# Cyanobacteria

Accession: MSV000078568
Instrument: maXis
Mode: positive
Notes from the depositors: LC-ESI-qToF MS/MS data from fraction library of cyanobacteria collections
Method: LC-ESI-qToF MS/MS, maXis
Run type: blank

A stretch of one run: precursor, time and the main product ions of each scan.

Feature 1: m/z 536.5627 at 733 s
| m/z (Th) | intensity |
| ----- | ----- |
| 534.797 | 133 |
| 534.562 | 230 |
| 534.498 | 141 |
| 534.430 | 152 |
| 534.331 | 217 |
| 533.566 | 290 |
| 533.342 | 181 |
| 532.857 | 146 |
| 491.317 | 141 |
| 401.934 | 281 |
| 398.189 | 130 |
| 356.380 | 154 |
| 318.824 | 146 |
| 305.160 | 152 |
| 299.060 | 173 |
| 296.998 | 130 |
| 285.297 | 192 |
| 284.292 | 222 |
| 282.314 | 303 |
| 282.276 | 236 |
| 279.199 | 165 |
| 270.319 | 152 |
| 265.963 | 999 |
| 254.285 | 219 |
| 227.958 | 168 |
| 226.952 | 422 |
| 197.053 | 146 |
| 184.206 | 127 |

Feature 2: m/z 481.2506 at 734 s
| m/z (Th) | intensity |
| ----- | ----- |
| 479.490 | 179 |
| 479.398 | 389 |
| 479.253 | 384 |
| 478.518 | 315 |
| 472.099 | 210 |
| 441.297 | 999 |
| 439.141 | 216 |
| 413.281 | 189 |
| 413.182 | 168 |
| 413.026 | 210 |
| 335.146 | 184 |
| 311.194 | 221 |
| 303.106 | 210 |
| 276.154 | 284 |
| 270.980 | 274 |
| 245.069 | 216 |
| 243.943 | 315 |
| 236.987 | 205 |
| 226.957 | 279 |
| 224.232 | 231 |
| 158.966 | 205 |
| 153.156 | 242 |
| 127.116 | 237 |
| 120.986 | 295 |

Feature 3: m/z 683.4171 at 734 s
| m/z (Th) | intensity |
| ----- | ----- |
| 680.453 | 355 |
| 669.278 | 304 |
| 643.122 | 290 |
| 635.344 | 290 |
| 613.350 | 666 |
| 603.274 | 326 |
| 597.310 | 326 |
| 551.582 | 297 |
| 498.911 | 434 |
| 472.921 | 362 |
| 443.866 | 362 |
| 443.293 | 282 |
| 439.199 | 282 |
| 435.221 | 282 |
| 413.884 | 362 |
| 381.316 | 304 |
| 379.957 | 369 |
| 353.067 | 362 |
| 325.062 | 543 |
| 247.919 | 376 |
| 245.085 | 311 |
| 226.951 | 999 |
| 159.968 | 326 |
| 151.131 | 384 |
| 130.046 | 384 |
| 127.040 | 398 |
| 120.986 | 355 |
| 120.005 | 362 |

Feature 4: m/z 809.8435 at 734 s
| m/z (Th) | intensity |
| ----- | ----- |
| 807.726 | 68 |
| 741.470 | 40 |
| 605.896 | 62 |
| 537.900 | 62 |
| 537.277 | 69 |
| 536.271 | 354 |
| 535.269 | 999 |
| 534.262 | 280 |
| 507.270 | 57 |
| 442.308 | 47 |
| 430.910 | 53 |
| 378.867 | 46 |
| 293.994 | 41 |
| 277.260 | 40 |
| 265.965 | 99 |
| 257.075 | 40 |
| 226.951 | 109 |
| 158.966 | 83 |

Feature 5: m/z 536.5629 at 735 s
| m/z (Th) | intensity |
| ----- | ----- |
| 534.318 | 357 |
| 533.375 | 314 |
| 533.255 | 300 |
| 499.343 | 364 |
| 492.552 | 471 |
| 483.542 | 321 |
| 471.804 | 335 |
| 448.967 | 293 |
| 404.917 | 300 |
| 401.935 | 542 |
| 399.278 | 335 |
| 354.377 | 314 |
| 341.188 | 293 |
| 340.361 | 521 |
| 333.956 | 335 |
| 308.805 | 364 |
| 301.214 | 385 |
| 284.295 | 999 |
| 268.294 | 321 |
| 265.964 | 942 |
| 256.270 | 293 |
| 240.271 | 300 |
| 226.952 | 799 |
| 170.050 | 385 |
| 158.964 | 442 |
| 148.008 | 400 |
| 129.992 | 307 |
| 122.099 | 714 |

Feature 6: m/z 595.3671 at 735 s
| m/z (Th) | intensity |
| ----- | ----- |
| 593.637 | 369 |
| 592.874 | 737 |
| 592.070 | 434 |
| 585.883 | 524 |
| 563.334 | 352 |
| 559.317 | 434 |
| 555.455 | 352 |
| 547.268 | 344 |
| 528.081 | 344 |
| 525.286 | 991 |
| 496.913 | 336 |
| 495.588 | 327 |
| 493.543 | 393 |
| 464.522 | 377 |
| 447.905 | 336 |
| 430.912 | 442 |
| 394.936 | 434 |
| 362.927 | 999 |
| 333.218 | 352 |
| 332.172 | 327 |
| 315.164 | 377 |
| 282.314 | 327 |
| 240.271 | 426 |
| 226.950 | 647 |
| 186.097 | 393 |
| 174.046 | 352 |
| 158.969 | 426 |
| 132.985 | 369 |

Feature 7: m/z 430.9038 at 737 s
| m/z (Th) | intensity |
| ----- | ----- |
| 429.321 | 162 |
| 429.242 | 42 |
| 429.210 | 57 |
| 428.370 | 54 |
| 415.255 | 59 |
| 390.951 | 49 |
| 374.262 | 76 |
| 362.926 | 55 |
| 361.228 | 45 |
| 357.952 | 55 |
| 341.949 | 48 |
| 312.315 | 66 |
| 312.290 | 43 |
| 311.294 | 92 |
| 294.935 | 68 |
| 265.958 | 49 |
| 227.951 | 52 |
| 226.952 | 999 |
| 185.047 | 47 |
| 164.919 | 49 |
| 158.963 | 249 |
| 156.981 | 45 |
| 149.022 | 70 |
| 131.073 | 60 |
| 130.991 | 47 |
| 122.096 | 43 |

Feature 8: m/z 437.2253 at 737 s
| m/z (Th) | intensity |
| ----- | ----- |
| 435.292 | 697 |
| 435.214 | 422 |
| 435.021 | 274 |
| 434.283 | 999 |
| 434.212 | 331 |
| 425.006 | 303 |
| 374.261 | 267 |
| 371.165 | 274 |
| 369.191 | 274 |
| 368.947 | 260 |
| 352.289 | 415 |
| 351.110 | 387 |
| 334.166 | 253 |
| 320.854 | 197 |
| 317.208 | 282 |
| 310.903 | 253 |
| 300.975 | 282 |
| 270.983 | 288 |
| 266.117 | 282 |
| 265.971 | 303 |
| 232.983 | 303 |
| 217.084 | 274 |
| 184.898 | 380 |
| 158.960 | 253 |
| 122.096 | 345 |

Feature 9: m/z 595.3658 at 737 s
| m/z (Th) | intensity |
| ----- | ----- |
| 592.868 | 425 |
| 562.884 | 312 |
| 558.578 | 772 |
| 527.276 | 510 |
| 526.278 | 340 |
| 525.320 | 737 |
| 525.279 | 999 |
| 464.536 | 319 |
| 457.086 | 312 |
| 456.849 | 347 |
| 393.118 | 333 |
| 387.868 | 383 |
| 327.225 | 347 |
| 320.863 | 312 |
| 309.280 | 361 |
| 296.336 | 616 |
| 290.965 | 319 |
| 254.292 | 467 |
| 252.882 | 432 |
| 243.943 | 333 |
| 226.955 | 595 |
| 202.988 | 361 |
| 189.092 | 333 |
| 181.126 | 411 |
| 159.973 | 361 |
| 158.963 | 439 |
| 129.986 | 482 |
| 122.103 | 453 |

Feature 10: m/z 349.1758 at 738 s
| m/z (Th) | intensity |
| ----- | ----- |
| 347.385 | 571 |
| 347.259 | 635 |
| 347.168 | 603 |
| 347.138 | 999 |
| 331.265 | 587 |
| 326.958 | 872 |
| 305.999 | 825 |
| 303.137 | 650 |
| 282.008 | 555 |
| 279.115 | 555 |
| 235.036 | 635 |
| 218.176 | 587 |

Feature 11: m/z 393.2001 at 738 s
| m/z (Th) | intensity |
| ----- | ----- |
| 391.262 | 489 |
| 391.198 | 532 |
| 390.277 | 619 |
| 340.177 | 684 |
| 290.809 | 456 |
| 265.961 | 434 |
| 256.961 | 423 |
| 226.950 | 999 |
| 198.096 | 413 |
| 158.963 | 934 |
| 149.022 | 434 |
| 139.120 | 489 |
| 135.003 | 467 |

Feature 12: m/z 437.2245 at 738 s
| m/z (Th) | intensity |
| ----- | ----- |
| 435.432 | 425 |
| 435.287 | 689 |
| 435.218 | 563 |
| 434.291 | 999 |
| 393.299 | 448 |
| 391.080 | 448 |
| 374.261 | 333 |
| 371.163 | 884 |
| 367.251 | 482 |
| 367.213 | 425 |
| 300.966 | 551 |
| 297.251 | 459 |
| 293.734 | 402 |
| 254.060 | 448 |
| 212.859 | 528 |
| 202.903 | 620 |
| 199.105 | 505 |
| 175.034 | 436 |
| 165.014 | 494 |

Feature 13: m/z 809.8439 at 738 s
| m/z (Th) | intensity |
| ----- | ----- |
| 537.908 | 50 |
| 536.272 | 237 |
| 535.270 | 999 |
| 534.260 | 463 |
| 507.276 | 46 |
| 265.964 | 56 |
| 226.952 | 67 |
| 150.129 | 45 |

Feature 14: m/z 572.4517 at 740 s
| m/z (Th) | intensity |
| ----- | ----- |
| 570.323 | 540 |
| 570.250 | 152 |
| 569.599 | 155 |
| 569.313 | 999 |
| 568.626 | 159 |
| 554.441 | 152 |
| 553.911 | 159 |
| 536.805 | 170 |
| 525.266 | 155 |
| 498.392 | 363 |
| 471.402 | 166 |
| 469.232 | 159 |
| 440.142 | 166 |
| 439.155 | 211 |
| 436.949 | 181 |
| 405.176 | 189 |
| 370.228 | 211 |
| 320.192 | 166 |
| 300.969 | 163 |
| 291.185 | 148 |
| 265.958 | 278 |
| 244.166 | 211 |
| 232.125 | 170 |
| 226.952 | 218 |
| 216.931 | 152 |
| 200.955 | 152 |
| 175.129 | 159 |
| 158.960 | 407 |

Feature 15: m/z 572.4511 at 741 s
| m/z (Th) | intensity |
| ----- | ----- |
| 570.396 | 115 |
| 570.318 | 346 |
| 569.315 | 999 |
| 553.270 | 93 |
| 531.534 | 84 |
| 530.531 | 173 |
| 498.386 | 195 |
| 473.115 | 86 |
| 459.928 | 98 |
| 417.905 | 84 |
| 368.072 | 84 |
| 336.261 | 115 |
| 321.180 | 95 |
| 303.997 | 87 |
| 301.988 | 140 |
| 300.983 | 107 |
| 266.955 | 91 |
| 265.961 | 100 |
| 254.876 | 95 |
| 243.144 | 86 |
| 229.091 | 89 |
| 226.953 | 100 |
| 215.033 | 106 |
| 200.955 | 113 |
| 173.073 | 84 |
| 150.136 | 98 |
| 106.062 | 91 |
| 90.981 | 98 |

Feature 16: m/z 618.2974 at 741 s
| m/z (Th) | intensity |
| ----- | ----- |
| 581.488 | 134 |
| 580.278 | 196 |
| 579.288 | 343 |
| 578.288 | 440 |
| 577.289 | 731 |
| 563.258 | 158 |
| 524.221 | 197 |
| 523.222 | 352 |
| 522.223 | 244 |
| 521.225 | 817 |
| 505.196 | 122 |
| 499.906 | 79 |
| 482.293 | 81 |
| 479.225 | 81 |
| 362.928 | 129 |
| 336.067 | 96 |
| 335.065 | 536 |
| 334.072 | 115 |
| 333.067 | 999 |
| 317.053 | 540 |
| 316.060 | 146 |
| 315.055 | 558 |
| 301.030 | 81 |
| 299.023 | 120 |
| 261.061 | 77 |
| 252.916 | 82 |
| 217.013 | 82 |
| 191.147 | 124 |

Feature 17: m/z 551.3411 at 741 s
| m/z (Th) | intensity |
| ----- | ----- |
| 549.580 | 505 |
| 549.330 | 706 |
| 548.618 | 646 |
| 548.570 | 646 |
| 548.304 | 686 |
| 531.286 | 515 |
| 521.597 | 515 |
| 508.542 | 767 |
| 482.940 | 474 |
| 481.258 | 999 |
| 476.328 | 515 |
| 469.538 | 474 |
| 414.969 | 494 |
| 362.930 | 464 |
| 342.696 | 494 |
| 305.164 | 484 |
| 301.224 | 464 |
| 299.347 | 535 |
| 265.092 | 494 |
| 259.122 | 474 |
| 254.284 | 989 |
| 226.945 | 858 |
| 197.981 | 545 |
| 197.047 | 494 |
| 171.066 | 515 |
| 162.939 | 505 |
| 122.092 | 454 |
| 118.980 | 565 |

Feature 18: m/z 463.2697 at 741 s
| m/z (Th) | intensity |
| ----- | ----- |
| 461.276 | 175 |
| 461.209 | 205 |
| 460.285 | 124 |
| 452.273 | 171 |
| 431.236 | 316 |
| 423.710 | 196 |
| 420.958 | 205 |
| 417.173 | 179 |
| 415.172 | 196 |
| 401.264 | 149 |
| 395.160 | 149 |
| 394.215 | 312 |
| 393.210 | 978 |
| 326.878 | 231 |
| 293.199 | 149 |
| 287.138 | 175 |
| 278.109 | 218 |
| 257.054 | 188 |
| 243.953 | 286 |
| 231.138 | 167 |
| 226.951 | 999 |
| 214.243 | 162 |
| 171.063 | 196 |
| 158.961 | 350 |
| 145.102 | 175 |
| 90.976 | 162 |

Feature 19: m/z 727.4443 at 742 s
| m/z (Th) | intensity |
| ----- | ----- |
| 725.632 | 351 |
| 725.416 | 370 |
| 722.683 | 278 |
| 715.883 | 314 |
| 687.443 | 308 |
| 686.438 | 839 |
| 685.438 | 999 |
| 665.073 | 278 |
| 660.800 | 314 |
| 657.358 | 395 |
| 592.815 | 271 |
| 575.930 | 351 |
| 546.341 | 308 |
| 519.949 | 259 |
| 497.809 | 296 |
| 364.139 | 271 |
| 362.921 | 302 |
| 352.899 | 284 |
| 312.301 | 290 |
| 306.222 | 314 |
| 262.078 | 333 |
| 251.132 | 314 |
| 243.961 | 259 |
| 226.952 | 419 |
| 200.949 | 296 |
| 199.100 | 321 |
| 137.134 | 278 |
| 129.991 | 271 |

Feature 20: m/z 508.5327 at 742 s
| m/z (Th) | intensity |
| ----- | ----- |
| 505.225 | 476 |
| 471.102 | 662 |
| 442.316 | 465 |
| 441.313 | 999 |
| 438.953 | 476 |
| 437.235 | 976 |
| 417.255 | 685 |
| 377.401 | 476 |
| 371.156 | 744 |
| 352.353 | 465 |
| 341.195 | 581 |
| 331.172 | 488 |
| 327.355 | 534 |
| 326.168 | 453 |
| 306.915 | 476 |
| 304.971 | 453 |
| 284.288 | 593 |
| 282.270 | 500 |
| 257.256 | 604 |
| 256.264 | 918 |
| 255.289 | 581 |
| 226.946 | 465 |
| 210.113 | 581 |
| 206.860 | 453 |
| 171.066 | 465 |
| 155.063 | 500 |
| 149.131 | 558 |
| 129.984 | 476 |

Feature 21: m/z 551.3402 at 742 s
| m/z (Th) | intensity |
| ----- | ----- |
| 549.506 | 455 |
| 549.252 | 445 |
| 548.598 | 703 |
| 547.346 | 405 |
| 508.543 | 692 |
| 503.245 | 683 |
| 482.518 | 445 |
| 482.263 | 683 |
| 481.250 | 999 |
| 477.215 | 435 |
| 464.523 | 574 |
| 337.777 | 584 |
| 315.110 | 465 |
| 282.945 | 534 |
| 282.310 | 801 |
| 272.696 | 495 |
| 255.293 | 405 |
| 254.285 | 940 |
| 243.114 | 445 |
| 242.246 | 465 |
| 227.954 | 544 |
| 227.252 | 405 |
| 226.949 | 979 |
| 216.100 | 445 |
| 200.109 | 435 |
| 195.121 | 425 |
| 166.089 | 435 |
| 158.978 | 435 |

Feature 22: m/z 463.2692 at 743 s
| m/z (Th) | intensity |
| ----- | ----- |
| 461.360 | 305 |
| 461.197 | 162 |
| 461.160 | 260 |
| 460.806 | 187 |
| 460.185 | 142 |
| 457.669 | 150 |
| 420.191 | 171 |
| 415.201 | 171 |
| 411.200 | 179 |
| 401.201 | 211 |
| 396.909 | 158 |
| 395.244 | 150 |
| 394.201 | 171 |
| 393.308 | 146 |
| 393.211 | 512 |
| 385.297 | 199 |
| 325.061 | 138 |
| 305.206 | 166 |
| 257.980 | 166 |
| 249.149 | 146 |
| 243.157 | 175 |
| 237.116 | 150 |
| 226.953 | 999 |
| 174.929 | 150 |
| 159.968 | 175 |
| 158.967 | 199 |
| 149.029 | 195 |
| 107.966 | 183 |

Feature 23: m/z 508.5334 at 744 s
| m/z (Th) | intensity |
| ----- | ----- |
| 506.343 | 207 |
| 506.295 | 359 |
| 505.330 | 241 |
| 504.929 | 281 |
| 492.519 | 389 |
| 471.809 | 256 |
| 471.093 | 261 |
| 441.298 | 428 |
| 438.236 | 231 |
| 437.231 | 310 |
| 436.509 | 276 |
| 421.214 | 241 |
| 382.326 | 212 |
| 371.163 | 345 |
| 360.880 | 212 |
| 315.155 | 207 |
| 309.053 | 241 |
| 284.292 | 335 |
| 265.964 | 212 |
| 258.159 | 261 |
| 257.261 | 389 |
| 256.263 | 999 |
| 243.123 | 212 |
| 214.121 | 236 |
| 200.095 | 231 |
| 135.003 | 251 |
| 133.084 | 217 |
| 111.084 | 202 |

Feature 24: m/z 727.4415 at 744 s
| m/z (Th) | intensity |
| ----- | ----- |
| 725.821 | 153 |
| 725.748 | 157 |
| 725.440 | 252 |
| 687.434 | 153 |
| 686.445 | 417 |
| 685.436 | 999 |
| 676.675 | 153 |
| 664.395 | 173 |
| 659.541 | 157 |
| 657.370 | 201 |
| 622.929 | 149 |
| 551.357 | 212 |
| 524.833 | 149 |
| 522.838 | 157 |
| 495.555 | 165 |
| 446.982 | 212 |
| 430.959 | 149 |
| 420.891 | 236 |
| 387.002 | 149 |
| 371.166 | 173 |
| 362.934 | 189 |
| 347.012 | 153 |
| 252.869 | 260 |
| 226.952 | 511 |
| 218.914 | 157 |
| 216.920 | 201 |
| 214.019 | 161 |
| 183.966 | 177 |

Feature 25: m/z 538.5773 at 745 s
| m/z (Th) | intensity |
| ----- | ----- |
| 536.697 | 85 |
| 536.577 | 999 |
| 536.461 | 144 |
| 519.141 | 78 |
| 492.556 | 101 |
| 489.835 | 87 |
| 489.800 | 80 |
| 481.253 | 118 |
| 473.198 | 81 |
| 423.133 | 95 |
| 409.180 | 103 |
| 406.955 | 80 |
| 406.134 | 76 |
| 404.224 | 80 |
| 370.397 | 78 |
| 368.954 | 124 |
| 337.145 | 105 |
| 336.933 | 93 |
| 286.296 | 89 |
| 284.294 | 231 |
| 270.979 | 83 |
| 270.318 | 240 |
| 265.964 | 341 |
| 254.282 | 89 |
| 252.268 | 87 |
| 226.952 | 153 |
| 225.052 | 93 |
| 123.094 | 87 |

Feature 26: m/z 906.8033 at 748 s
| m/z (Th) | intensity |
| ----- | ----- |
| 904.569 | 278 |
| 903.672 | 96 |
| 903.563 | 326 |
| 770.842 | 224 |
| 702.861 | 264 |
| 661.301 | 83 |
| 639.558 | 71 |
| 634.869 | 234 |
| 607.283 | 133 |
| 606.279 | 92 |
| 575.268 | 134 |
| 566.879 | 198 |
| 548.275 | 102 |
| 522.297 | 69 |
| 520.243 | 219 |
| 519.242 | 87 |
| 498.897 | 178 |
| 492.252 | 126 |
| 440.973 | 69 |
| 430.912 | 128 |
| 362.926 | 339 |
| 329.244 | 93 |
| 326.880 | 69 |
| 294.939 | 176 |
| 283.266 | 82 |
| 226.951 | 999 |
| 216.934 | 72 |
| 158.963 | 268 |

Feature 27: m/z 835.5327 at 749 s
| m/z (Th) | intensity |
| ----- | ----- |
| 835.541 | 285 |
| 833.655 | 67 |
| 772.479 | 80 |
| 771.487 | 144 |
| 770.838 | 119 |
| 702.858 | 236 |
| 660.104 | 63 |
| 634.881 | 147 |
| 610.903 | 64 |
| 567.892 | 71 |
| 566.887 | 413 |
| 558.249 | 60 |
| 557.250 | 127 |
| 508.562 | 69 |
| 498.901 | 113 |
| 432.914 | 91 |
| 430.913 | 217 |
| 429.176 | 74 |
| 366.912 | 74 |
| 362.923 | 133 |
| 352.902 | 71 |
| 294.933 | 70 |
| 231.211 | 74 |
| 227.954 | 67 |
| 226.951 | 999 |
| 216.924 | 102 |
| 173.070 | 59 |
| 158.962 | 164 |

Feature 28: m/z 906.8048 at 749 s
| m/z (Th) | intensity |
| ----- | ----- |
| 904.561 | 292 |
| 903.562 | 597 |
| 885.554 | 92 |
| 839.536 | 99 |
| 770.852 | 374 |
| 703.872 | 97 |
| 702.863 | 247 |
| 635.859 | 102 |
| 635.285 | 114 |
| 634.877 | 324 |
| 606.292 | 87 |
| 593.246 | 100 |
| 575.253 | 117 |
| 566.891 | 185 |
| 521.249 | 90 |
| 519.236 | 129 |
| 509.308 | 95 |
| 498.895 | 99 |
| 488.865 | 89 |
| 459.220 | 185 |
| 430.911 | 220 |
| 363.925 | 95 |
| 362.924 | 306 |
| 294.947 | 117 |
| 242.924 | 94 |
| 226.952 | 999 |
| 214.083 | 95 |
| 97.859 | 109 |

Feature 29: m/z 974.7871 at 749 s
| m/z (Th) | intensity |
| ----- | ----- |
| 906.834 | 86 |
| 886.803 | 73 |
| 840.539 | 64 |
| 838.843 | 129 |
| 770.857 | 177 |
| 734.808 | 64 |
| 728.848 | 68 |
| 702.863 | 303 |
| 679.401 | 64 |
| 634.869 | 109 |
| 566.933 | 72 |
| 566.898 | 202 |
| 532.884 | 69 |
| 498.906 | 122 |
| 470.353 | 83 |
| 468.551 | 82 |
| 467.539 | 83 |
| 466.535 | 148 |
| 457.856 | 90 |
| 430.918 | 238 |
| 427.191 | 65 |
| 363.946 | 77 |
| 362.929 | 484 |
| 294.937 | 69 |
| 265.962 | 151 |
| 226.953 | 999 |
| 174.940 | 68 |
| 158.963 | 109 |

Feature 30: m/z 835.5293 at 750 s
| m/z (Th) | intensity |
| ----- | ----- |
| 831.632 | 107 |
| 793.804 | 101 |
| 771.474 | 157 |
| 770.851 | 297 |
| 759.394 | 87 |
| 725.323 | 93 |
| 704.877 | 89 |
| 702.865 | 268 |
| 701.410 | 111 |
| 656.662 | 93 |
| 634.883 | 291 |
| 566.889 | 741 |
| 564.264 | 111 |
| 557.251 | 625 |
| 498.904 | 180 |
| 497.760 | 132 |
| 430.915 | 475 |
| 413.240 | 99 |
| 386.083 | 91 |
| 362.927 | 458 |
| 359.875 | 103 |
| 337.236 | 89 |
| 325.058 | 85 |
| 294.935 | 198 |
| 281.110 | 124 |
| 227.957 | 89 |
| 226.952 | 999 |
| 158.965 | 289 |

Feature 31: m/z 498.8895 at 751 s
| m/z (Th) | intensity |
| ----- | ----- |
| 496.827 | 47 |
| 496.322 | 49 |
| 496.284 | 43 |
| 495.570 | 70 |
| 463.768 | 47 |
| 430.919 | 154 |
| 373.105 | 47 |
| 365.069 | 44 |
| 364.944 | 48 |
| 363.186 | 45 |
| 362.925 | 102 |
| 333.112 | 53 |
| 330.317 | 47 |
| 301.207 | 46 |
| 294.937 | 170 |
| 243.079 | 59 |
| 230.927 | 50 |
| 227.949 | 107 |
| 227.081 | 41 |
| 227.006 | 59 |
| 226.951 | 999 |
| 226.898 | 44 |
| 184.887 | 45 |
| 165.165 | 44 |
| 159.969 | 48 |
| 158.963 | 218 |
| 158.842 | 41 |
| 90.978 | 53 |

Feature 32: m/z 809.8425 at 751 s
| m/z (Th) | intensity |
| ----- | ----- |
| 536.273 | 223 |
| 535.270 | 999 |
| 534.261 | 410 |
| 461.236 | 46 |
| 226.953 | 71 |
